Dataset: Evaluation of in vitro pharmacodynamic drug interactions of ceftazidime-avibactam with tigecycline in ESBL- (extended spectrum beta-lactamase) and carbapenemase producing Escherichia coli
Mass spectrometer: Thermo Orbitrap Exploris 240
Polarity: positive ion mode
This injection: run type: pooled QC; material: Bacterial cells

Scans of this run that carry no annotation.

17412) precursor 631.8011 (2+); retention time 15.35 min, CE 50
228.416: 1.00 | 763.256: 0.24 | 141.066: 0.23 | 756.152: 0.22 | 697.756: 0.22 | 151.611: 0.21 | 264.831: 0.21 | 226.796: 0.19 | 679.473: 0.19

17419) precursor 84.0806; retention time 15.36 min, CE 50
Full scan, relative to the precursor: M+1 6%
84.081: 1.00 | 56.049: 0.20

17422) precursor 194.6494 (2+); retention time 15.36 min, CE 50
84.081: 1.00 | 228.404: 0.91 | 86.096: 0.65 | 228.436: 0.45 | 203.471: 0.25 | 110.868: 0.24 | 135.043: 0.23 | 84.091: 0.22 | 176.885: 0.22 | 84.044: 0.21 | 102.704: 0.21 | 56.985: 0.20

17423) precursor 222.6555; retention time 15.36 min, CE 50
70.065: 1.00 | 86.096: 0.64 | 175.119: 0.30 | 65.983: 0.14

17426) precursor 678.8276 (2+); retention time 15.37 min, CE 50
228.410: 1.00 | 187.109: 0.14 | 228.441: 0.13 | 264.932: 0.13 | 1007.092: 0.13 | 150.409: 0.11 | 292.435: 0.11 | 201.010: 0.10

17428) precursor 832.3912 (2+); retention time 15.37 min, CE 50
228.418: 1.00 | 832.385: 0.54 | 1479.714: 0.13 | 483.128: 0.12 | 332.398: 0.12

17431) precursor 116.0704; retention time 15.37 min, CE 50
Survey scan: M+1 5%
70.065: 1.00 | 116.070: 0.22

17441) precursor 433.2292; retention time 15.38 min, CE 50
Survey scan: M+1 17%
84.081: 1.00 | 228.427: 0.58 | 206.434: 0.13 | 123.231: 0.12 | 180.657: 0.12 | 311.040: 0.12 | 76.812: 0.11 | 70.065: 0.11

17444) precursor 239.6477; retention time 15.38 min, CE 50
70.065: 1.00 | 140.992: 0.24 | 95.110: 0.23

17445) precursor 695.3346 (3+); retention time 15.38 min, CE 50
228.407: 1.00 | 228.438: 0.29 | 1150.533: 0.18 | 573.636: 0.17 | 168.643: 0.16 | 223.960: 0.15

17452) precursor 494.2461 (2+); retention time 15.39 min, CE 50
129.102: 1.00 | 730.380: 0.68 | 228.417: 0.60 | 432.218: 0.43 | 617.339: 0.34 | 141.065: 0.33 | 129.066: 0.31 | 365.696: 0.29 | 731.386: 0.24 | 299.173: 0.23 | 175.119: 0.22 | 121.796: 0.20 | 143.082: 0.20 | 241.168: 0.20 | 402.975: 0.20 | 227.603: 0.18 | 113.894: 0.18 | 219.577: 0.16

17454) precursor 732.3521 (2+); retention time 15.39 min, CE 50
228.429: 1.00 | 732.350: 0.87 | 582.300: 0.40 | 639.807: 0.35 | 171.077: 0.32 | 228.397: 0.31 | 951.450: 0.27 | 276.387: 0.20 | 175.120: 0.20 | 171.449: 0.19 | 213.261: 0.17 | 505.031: 0.17 | 349.214: 0.17 | 363.716: 0.16

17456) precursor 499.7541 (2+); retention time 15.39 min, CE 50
228.412: 1.00 | 127.087: 0.62 | 115.087: 0.58 | 645.328: 0.58 | 128.070: 0.42 | 195.514: 0.29

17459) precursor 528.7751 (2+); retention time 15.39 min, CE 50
228.408: 1.00 | 129.103: 0.49 | 127.087: 0.35 | 187.108: 0.31 | 870.441: 0.21 | 113.390: 0.17 | 149.158: 0.17 | 682.263: 0.16 | 129.695: 0.15

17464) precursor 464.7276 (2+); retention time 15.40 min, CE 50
228.418: 1.00 | 457.288: 0.24 | 549.159: 0.15 | 549.278: 0.15 | 534.862: 0.15 | 572.322: 0.14 | 150.390: 0.13 | 311.132: 0.13 | 110.066: 0.12

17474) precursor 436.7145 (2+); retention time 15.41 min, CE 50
228.417: 1.00 | 629.263: 0.15 | 501.209: 0.08 | 130.086: 0.08 | 129.102: 0.07 | 228.392: 0.07 | 112.087: 0.07 | 329.156: 0.06 | 601.268: 0.06 | 127.050: 0.05 | 436.713: 0.05 | 487.567: 0.05 | 200.567: 0.05

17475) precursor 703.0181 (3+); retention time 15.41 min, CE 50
703.017: 1.00 | 228.424: 0.71 | 781.394: 0.24 | 171.076: 0.19 | 821.438: 0.16 | 192.882: 0.13 | 505.533: 0.13

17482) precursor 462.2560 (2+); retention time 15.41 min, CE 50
228.418: 1.00 | 455.237: 0.39 | 595.335: 0.32 | 680.352: 0.31 | 129.102: 0.27 | 197.103: 0.24

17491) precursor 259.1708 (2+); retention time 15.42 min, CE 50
84.081: 1.00 | 228.417: 0.31 | 86.096: 0.17 | 129.102: 0.11 | 84.044: 0.11 | 70.065: 0.08 | 130.087: 0.08 | 147.113: 0.05 | 56.049: 0.05 | 102.055: 0.05 | 55.319: 0.05 | 186.101: 0.04 | 81.882: 0.03 | 85.628: 0.03 | 220.450: 0.03 | 175.420: 0.03 | 60.287: 0.03

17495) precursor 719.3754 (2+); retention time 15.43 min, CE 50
228.403: 1.00 | 228.436: 0.66 | 309.129: 0.17 | 561.514: 0.16 | 163.684: 0.16 | 597.252: 0.15 | 614.340: 0.15 | 345.976: 0.14 | 187.663: 0.14

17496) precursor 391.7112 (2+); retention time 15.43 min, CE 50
228.409: 1.00 | 84.081: 0.81 | 110.071: 0.54 | 129.102: 0.17 | 228.439: 0.14 | 710.669: 0.12 | 661.140: 0.10 | 365.027: 0.09

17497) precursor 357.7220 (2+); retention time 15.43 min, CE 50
228.427: 1.00 | 228.395: 0.19 | 119.667: 0.05

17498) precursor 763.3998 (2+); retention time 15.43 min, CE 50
228.418: 1.00 | 525.223: 0.18 | 695.352: 0.18 | 418.013: 0.18 | 188.203: 0.15 | 198.826: 0.14

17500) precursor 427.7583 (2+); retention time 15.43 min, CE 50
228.425: 1.00 | 110.071: 0.67 | 652.606: 0.36 | 228.449: 0.34 | 354.576: 0.29 | 662.919: 0.28 | 408.619: 0.26 | 100.130: 0.26

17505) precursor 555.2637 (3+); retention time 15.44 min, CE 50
228.424: 1.00 | 605.779: 0.36 | 187.109: 0.35 | 959.396: 0.26 | 725.344: 0.26 | 1314.022: 0.25 | 739.346: 0.23 | 1445.479: 0.23 | 280.670: 0.21 | 172.942: 0.20

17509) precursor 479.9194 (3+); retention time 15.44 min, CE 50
228.405: 1.00 | 987.434: 0.62 | 717.356: 0.59 | 559.062: 0.57 | 156.204: 0.56 | 150.381: 0.54

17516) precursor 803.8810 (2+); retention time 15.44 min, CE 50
228.406: 1.00 | 228.438: 0.40 | 803.883: 0.26 | 1232.755: 0.10 | 211.407: 0.10 | 391.509: 0.09 | 1169.796: 0.09

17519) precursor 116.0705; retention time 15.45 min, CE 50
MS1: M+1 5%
70.065: 1.00 | 116.070: 0.21

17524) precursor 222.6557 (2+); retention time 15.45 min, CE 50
70.065: 1.00 | 228.433: 0.45 | 228.401: 0.39 | 86.096: 0.30 | 60.056: 0.16 | 166.113: 0.13 | 175.118: 0.10 | 75.596: 0.08 | 75.007: 0.08 | 104.821: 0.08 | 52.411: 0.08 | 81.055: 0.08

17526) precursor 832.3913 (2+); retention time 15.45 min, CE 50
228.417: 1.00 | 832.393: 0.40 | 698.330: 0.07 | 171.077: 0.06 | 422.889: 0.06 | 1570.467: 0.05 | 486.573: 0.05 | 899.130: 0.04 | 203.101: 0.04 | 169.061: 0.04
